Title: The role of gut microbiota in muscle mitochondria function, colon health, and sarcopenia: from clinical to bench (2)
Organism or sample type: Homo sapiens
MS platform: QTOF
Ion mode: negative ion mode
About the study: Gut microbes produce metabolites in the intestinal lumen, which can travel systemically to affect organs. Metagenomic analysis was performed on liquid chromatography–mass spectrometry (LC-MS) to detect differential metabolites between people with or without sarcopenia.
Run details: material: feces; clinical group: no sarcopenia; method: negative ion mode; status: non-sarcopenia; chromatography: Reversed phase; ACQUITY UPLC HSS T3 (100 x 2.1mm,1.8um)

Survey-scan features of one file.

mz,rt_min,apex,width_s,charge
330.204,2.18,3.5e2,3,-
221.093,2.19,1.1e3,3,-
216.088,2.19,8.9e2,5,-
117.056,2.19,5.0e2,6,-
121.029,2.20,5.8e2,3,-
181.050,2.20,3.8e2,3,-
227.904,2.20,2.7e2,4,-
116.072,2.21,5.6e2,3,-
267.937,2.21,2.4e2,3,-
255.232,2.21,3.7e2,3,-
189.077,2.22,5.0e2,2,-
124.891,2.22,2.9e2,5,-
379.139,2.23,9.6e2,4,1
250.076,2.23,4.0e2,2,-
214.879,2.23,3.7e2,18,-
97.961,2.23,3.0e2,7,-
189.040,2.24,4.3e2,3,-
143.071,2.24,2.6e2,2,-
142.033,2.25,5.1e2,4,-
293.150,2.25,4.0e2,3,-
220.847,2.25,3.5e2,15,-
983.990,2.25,2.9e2,8,-
514.891,2.25,2.6e2,6,-
265.119,2.26,7.9e2,4,-
186.022,2.26,4.5e2,3,-
157.013,2.26,4.2e2,3,-
158.847,2.26,3.7e2,21,-
193.815,2.26,3.0e2,18,-
235.108,2.26,5.4e2,3,-
207.033,2.26,3.6e2,4,-
302.136,2.27,7.3e2,3,-
117.035,2.27,5.6e2,2,-
59.015,2.27,4.0e2,33,-
180.831,2.27,3.5e2,3,-
161.082,2.28,1.1e3,4,-
159.032,2.28,7.1e2,4,-
251.030,2.28,5.9e2,3,-
176.037,2.28,4.4e2,3,-
393.892,2.28,3.8e2,9,-
198.907,2.28,3.2e2,4,-
245.895,2.29,3.3e2,7,-
119.037,2.29,2.6e2,6,-
227.140,2.30,6.4e2,12,-
261.128,2.30,3.6e2,2,-
158.082,2.31,9.5e2,4,-
254.067,2.31,6.8e2,4,-
115.040,2.31,3.3e2,4,-
195.053,2.32,6.9e2,3,-
210.900,2.32,3.5e2,34,-
184.884,2.33,4.0e2,7,-
330.166,2.33,3.8e2,13,-
124.040,2.33,3.7e2,2,-
233.102,2.34,3.3e2,2,-
157.863,2.34,2.8e2,3,-
322.139,2.36,4.3e2,2,-
293.150,2.36,8.2e2,4,-
293.114,2.36,5.8e2,4,-
344.182,2.36,4.5e2,3,-
207.107,2.37,4.3e2,2,-
202.018,2.38,7.2e2,4,-
116.051,2.39,5.1e2,3,-
130.943,2.39,4.0e2,14,-
117.055,2.40,4.0e2,3,-
255.936,2.41,4.6e2,3,-
101.061,2.41,4.5e2,2,-
613.282,2.41,3.5e2,2,-
195.770,2.42,3.6e2,7,-
261.129,2.43,4.2e2,3,-
115.040,2.43,3.5e2,6,-
200.030,2.44,1.3e3,3,-
131.071,2.44,1.0e3,34,-
342.130,2.44,8.3e2,4,-
187.061,2.45,5.2e2,2,-
189.077,2.45,8.3e2,3,-
217.071,2.45,5.8e2,2,-
186.857,2.46,3.1e2,7,-
97.961,2.47,3.6e2,23,-
379.092,2.48,8.0e2,3,-
158.082,2.48,7.5e2,6,-
300.110,2.48,7.4e2,3,-
406.111,2.48,6.0e2,2,-
247.109,2.49,4.5e2,3,-
203.833,2.49,3.8e2,16,-
181.050,2.50,9.0e2,3,-
99.045,2.50,3.8e2,2,-
239.093,2.50,3.7e2,2,-
180.831,2.50,3.4e2,9,-
166.866,2.50,3.7e2,7,-
184.884,2.50,3.5e2,7,-
193.816,2.50,2.9e2,4,-
314.172,2.51,3.2e2,7,-
353.182,2.52,5.0e2,2,-
232.975,2.52,4.6e2,80,-
293.150,2.53,7.2e2,3,-
255.936,2.53,4.1e2,17,-
189.858,2.54,4.8e2,93,-
181.838,2.54,3.4e2,13,-
198.907,2.54,3.3e2,13,-
185.875,2.54,2.7e2,9,-
188.035,2.55,8.1e2,4,-
315.144,2.55,3.9e2,2,-
214.880,2.55,3.8e2,33,-
268.954,2.55,2.5e2,3,-
263.140,2.56,1.0e3,3,-
210.900,2.56,4.2e2,11,-
384.935,2.56,3.2e2,5,-
514.892,2.56,2.8e2,3,-
955.969,2.56,2.6e2,8,-
393.892,2.57,3.0e2,11,-
124.891,2.57,3.0e2,19,-
224.826,2.58,6.7e2,161,-
245.895,2.58,4.2e2,23,-
119.037,2.58,2.5e2,4,-
254.948,2.58,2.3e2,8,-
337.129,2.59,3.4e2,2,-
184.881,2.59,3.2e2,3,-
267.098,2.60,5.3e2,2,-
189.077,2.60,9.2e2,3,-
324.022,2.60,7.1e2,3,-
243.124,2.61,3.2e2,3,-
167.908,2.63,3.3e2,6,-
223.108,2.64,4.0e2,2,-
403.171,2.65,7.1e2,4,-
145.862,2.65,4.5e2,99,-
456.209,2.66,1.1e3,7,1
184.884,2.66,4.2e2,14,-
277.119,2.67,1.0e3,3,-
232.119,2.67,5.6e2,2,-
119.947,2.67,3.9e2,9,-
211.064,2.68,9.1e2,4,-
181.050,2.68,4.6e2,3,-
227.102,2.68,4.5e2,2,-
983.991,2.68,2.7e2,7,-
161.082,2.69,8.1e2,3,-
198.907,2.69,3.3e2,10,-
321.111,2.70,3.0e2,3,-
293.150,2.70,1.3e3,3,-
261.128,2.71,4.1e2,3,-
658.267,2.71,3.6e2,5,-
259.072,2.71,3.6e2,3,-
210.900,2.72,3.9e2,9,-
168.887,2.73,9.1e2,94,-
169.077,2.73,8.4e2,4,-
357.214,2.73,5.8e2,4,-
148.077,2.74,8.8e2,6,-
672.282,2.75,5.1e2,7,-
130.943,2.75,3.8e2,11,-
178.054,2.75,3.1e2,3,-
243.896,2.75,4.4e2,11,-
94.030,2.76,1.1e3,3,-
196.061,2.76,9.6e2,4,-
263.139,2.76,6.6e2,3,-
203.092,2.76,4.1e2,9,-
225.076,2.77,6.2e2,2,-
59.015,2.77,4.0e2,37,-
343.889,2.79,8.8e2,3,-
354.166,2.79,8.1e2,2,-
341.892,2.80,8.6e2,2,-
161.082,2.80,7.5e2,3,-
226.035,2.80,7.0e2,3,-
277.122,2.80,3.7e2,2,-
343.199,2.82,6.0e2,5,-
165.020,2.82,5.3e2,14,-
316.187,2.82,3.4e2,3,-
121.029,2.83,7.7e2,7,-
199.098,2.83,7.3e2,4,-
554.292,2.83,4.3e2,2,-
453.139,2.84,4.4e2,2,-
197.766,2.84,4.4e2,6,-
145.051,2.84,3.0e2,2,-
138.056,2.85,7.4e2,3,-
245.094,2.85,3.9e2,3,-
485.152,2.85,3.5e2,2,-
239.140,2.86,1.0e3,3,-
470.228,2.86,8.3e2,7,1
300.192,2.86,5.0e2,4,-
533.224,2.87,1.3e3,5,1
358.197,2.87,8.3e2,4,-
955.967,2.87,3.0e2,5,-
570.211,2.88,7.7e2,3,-
257.103,2.88,5.9e2,4,-
531.209,2.88,5.0e2,7,-
187.098,2.88,4.6e2,49,-
245.896,2.88,4.6e2,10,-
201.077,2.88,3.7e2,3,-
506.205,2.89,6.3e2,6,-
508.215,2.89,3.9e2,3,-
561.130,2.89,3.3e2,2,-
232.975,2.91,3.8e2,9,-
119.947,2.91,3.4e2,12,-
260.114,2.92,3.5e2,2,-
388.151,2.94,6.6e2,4,-
171.093,2.94,3.7e2,2,-
162.056,2.95,1.0e3,2,-
261.088,2.95,5.7e2,8,-
344.182,2.95,4.4e2,4,-
261.124,2.95,4.4e2,4,-
363.145,2.95,3.4e2,2,-
217.854,2.95,3.3e2,3,-
130.943,2.95,2.7e2,4,-
